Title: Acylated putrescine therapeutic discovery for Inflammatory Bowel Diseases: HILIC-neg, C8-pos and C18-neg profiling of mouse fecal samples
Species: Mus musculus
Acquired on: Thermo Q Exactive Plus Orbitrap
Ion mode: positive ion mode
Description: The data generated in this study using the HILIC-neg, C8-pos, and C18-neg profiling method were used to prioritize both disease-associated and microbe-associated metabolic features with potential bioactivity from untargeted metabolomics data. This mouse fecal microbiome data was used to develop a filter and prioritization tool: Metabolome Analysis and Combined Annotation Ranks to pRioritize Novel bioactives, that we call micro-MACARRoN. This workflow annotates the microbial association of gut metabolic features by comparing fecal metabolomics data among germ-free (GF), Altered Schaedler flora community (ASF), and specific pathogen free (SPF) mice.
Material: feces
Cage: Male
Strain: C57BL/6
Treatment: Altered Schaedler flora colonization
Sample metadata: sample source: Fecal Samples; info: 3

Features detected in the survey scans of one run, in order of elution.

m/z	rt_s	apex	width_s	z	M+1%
716.671	661	1.3e6	3	1	53
836.655	661	1.2e6	5	1	69
820.623	661	8.7e5	4	1	24
853.682	661	5.3e5	4	-	-
854.681	661	5.2e5	5	1	53
840.603	661	3.6e5	7	-	-
850.671	661	2.4e5	6	1	54
645.488	661	2.3e5	3	1	44
816.668	661	2.5e5	4	1	42
399.251	661	2.4e5	17	1	33
892.740	663	9.2e5	3	1	69
897.695	663	5.5e5	4	1	56
882.735	666	6.7e5	3	1	65
887.690	667	7.0e5	3	1	60
409.383	667	5.6e5	5	-	-
667.661	668	8.2e5	3	1	52
711.606	668	7.5e5	5	1	57
649.650	669	3.6e5	4	1	50
873.695	670	2.5e5	4	1	61
906.261	671	8.3e5	3	1	85
868.739	671	2.8e5	4	1	59
693.676	671	7.1e5	4	1	50
710.703	671	4.6e5	4	1	52
724.719	671	2.9e5	5	1	51
369.352	675	2.6e5	4	-	-
741.674	675	5.0e5	5	1	54
736.718	675	2.5e5	4	1	53
915.684	675	9.3e5	4	1	61
908.771	675	8.7e5	4	1	64
829.709	676	2.5e5	3	1	77
822.713	676	2.3e5	3	1	66
330.337	678	6.5e5	62	1	25
768.708	678	6.5e5	6	1	53
844.740	678	2.6e5	4	1	59
773.664	678	4.1e5	6	1	50
847.658	680	2.3e5	3	1	62
282.204	682	2.5e5	81	-	-
711.605	682	1.2e6	3	1	50
720.666	682	3.6e5	3	1	45
409.383	684	6.7e5	4	1	35
713.620	684	3.6e5	5	1	46
891.684	684	6.0e5	4	1	51
884.771	684	5.6e5	4	1	58
780.666	685	4.9e5	3	1	63
787.580	685	3.2e5	3	-	-
782.724	685	5.6e5	5	1	60
787.679	686	3.1e5	4	1	60
784.733	687	5.3e5	6	1	61
820.740	687	2.7e5	6	1	75
789.688	687	2.6e5	4	1	51
858.756	687	2.7e5	3	1	48
900.783	688	3.1e5	4	-	-
695.691	688	4.4e5	3	1	55
717.673	689	4.5e5	4	1	53
938.795	689	2.5e5	3	-	-
743.689	691	4.5e5	3	1	48
721.706	691	2.5e5	4	1	63
851.710	691	5.2e5	4	1	59
846.755	692	9.4e5	4	1	58
664.603	692	9.3e5	4	1	47
696.665	692	6.8e5	3	1	54
669.558	692	6.7e5	4	1	53
369.352	692	4.7e5	4	-	-
802.650	693	2.3e5	3	1	55
703.579	693	2.5e5	3	1	48
801.695	694	5.5e5	4	1	59
317.324	694	2.8e5	260	-	-
796.739	695	1.3e6	5	-	-
797.743	696	7.9e5	5	1	30
863.692	697	1.0e6	4	1	63
842.702	697	1.4e6	5	1	57
894.735	697	7.5e5	4	1	79
713.621	698	9.2e5	4	1	57
431.352	698	3.3e5	5	1	34
722.681	698	3.2e5	4	1	54
856.718	698	3.3e5	4	1	64
825.676	699	1.0e6	4	1	57
690.619	699	8.3e5	5	1	51
846.650	699	3.2e5	4	-	-
980.279	699	7.3e5	3	1	87
381.352	699	4.6e5	6	1	35
863.632	699	3.3e5	4	1	64
704.634	700	6.5e5	4	1	50
695.574	700	6.1e5	4	1	56
709.589	700	3.6e5	3	1	52
802.765	700	3.5e5	4	1	50
823.759	700	2.9e5	4	-	-
822.755	701	4.9e5	5	-	-
834.827	701	2.9e5	4	1	51
678.619	702	1.2e6	7	1	53
683.574	702	6.9e5	8	1	53
921.719	702	4.6e5	4	1	40
383.367	702	3.8e5	4	1	29
810.755	704	8.5e5	6	1	56
815.710	704	3.2e5	6	1	55
869.700	705	4.7e5	4	1	56
634.650	705	2.9e5	4	1	52
862.786	705	6.5e5	4	1	57
682.648	707	3.0e5	6	1	51
924.801	707	2.6e5	4	1	71
687.548	708	5.7e5	4	1	56
680.634	708	1.3e6	5	1	51
895.716	710	1.1e6	4	1	56
228.933	711	3.9e5	191	-	-
718.650	712	3.2e5	5	1	56
723.605	712	2.5e5	3	1	48
675.608	713	3.1e5	4	1	51
829.726	713	1.0e6	4	1	56
397.383	713	7.2e5	4	1	39
713.564	713	5.0e5	3	1	51
710.681	713	4.4e5	4	1	50
838.786	714	2.9e5	4	1	56
921.731	715	9.6e5	4	1	71
720.665	716	9.3e5	4	1	58
862.858	716	4.0e5	3	-	-
727.579	716	3.3e5	4	1	48
329.005	717	2.8e5	307	-	-
855.742	718	1.3e6	4	1	53
864.802	719	2.8e5	4	1	64
926.818	719	1.0e6	4	1	61
701.563	719	6.3e5	4	1	52
932.776	719	3.3e5	4	1	36
831.723	719	2.3e5	4	1	60
931.773	720	5.3e5	4	-	-
852.795	720	5.9e5	6	-	-
647.574	720	5.2e5	4	1	45
642.619	720	3.2e5	4	-	-
857.750	720	3.0e5	6	-	-
853.799	722	3.1e5	5	1	30
817.708	722	2.9e5	4	1	54
839.689	722	2.4e5	3	1	52
838.786	723	4.5e5	5	1	56
897.732	724	4.6e5	4	1	57
890.818	724	5.9e5	4	1	61
768.724	727	6.0e5	6	-	-
741.595	728	2.7e5	3	1	57
734.681	728	6.4e5	5	1	70
769.727	728	3.2e5	8	-	-
870.713	728	6.3e5	4	1	66
1055.298	728	5.7e5	3	1	93
875.668	728	4.0e5	4	1	60
916.833	729	5.1e5	4	1	62
1054.298	729	4.9e5	4	-	-
854.811	729	3.4e5	7	1	74
912.688	729	3.0e5	6	-	-
923.747	729	3.0e5	6	1	56
677.623	729	2.3e5	5	1	52
715.579	730	9.7e5	6	-	-
710.672	730	4.5e5	6	1	21
761.576	730	2.5e5	4	-	-
683.654	730	7.9e5	5	1	26
385.383	731	2.3e5	5	-	-
687.605	731	1.2e6	6	-	-
716.582	731	5.3e5	6	-	-
688.609	732	6.0e5	11	-	-
661.590	732	3.8e5	4	1	49
948.781	732	2.3e5	3	1	76
852.802	733	9.2e5	5	1	61
857.758	733	4.2e5	4	1	64
713.621	734	7.3e5	7	1	61
928.834	735	6.8e5	5	1	63
933.790	735	4.7e5	4	1	64
852.698	738	2.6e5	5	-	-
869.679	738	2.4e5	4	1	59
853.705	738	1.1e6	5	1	55
831.724	739	1.3e6	4	1	60
431.352	739	7.2e5	4	1	30
842.775	739	4.2e5	4	1	62
878.818	739	6.8e5	4	1	60
883.774	739	3.6e5	4	1	60
847.731	739	3.8e5	3	1	62
711.685	742	4.0e5	5	-	-
679.640	742	3.5e5	4	-	-
717.595	743	3.6e5	5	1	53
710.682	743	7.2e5	5	-	-
399.400	743	4.3e5	4	1	40
670.651	744	7.0e5	4	1	48
698.673	744	4.5e5	4	-	-
684.667	744	2.5e5	4	1	53
369.352	744	2.4e5	9	-	-
675.606	744	1.2e6	4	1	56
848.750	744	2.4e5	3	1	58
904.834	744	1.1e6	4	1	61
909.790	744	6.4e5	5	1	58
727.637	748	5.5e5	5	1	52
722.682	748	3.7e5	5	1	63
930.850	750	4.2e5	4	-	-
935.805	750	2.6e5	5	1	67
931.853	751	2.7e5	5	1	32
689.622	751	2.5e5	6	1	52
880.834	756	4.1e5	6	1	58
677.622	758	2.3e5	5	1	56
925.815	759	3.4e5	4	1	75
920.860	759	4.7e5	5	1	77
408.309	762	7.2e5	165	-	-
703.637	763	5.5e5	5	1	56
698.683	763	3.4e5	4	-	-
315.337	767	2.4e5	151	-	-
922.875	768	5.7e5	4	1	74
927.830	768	4.1e5	4	1	72
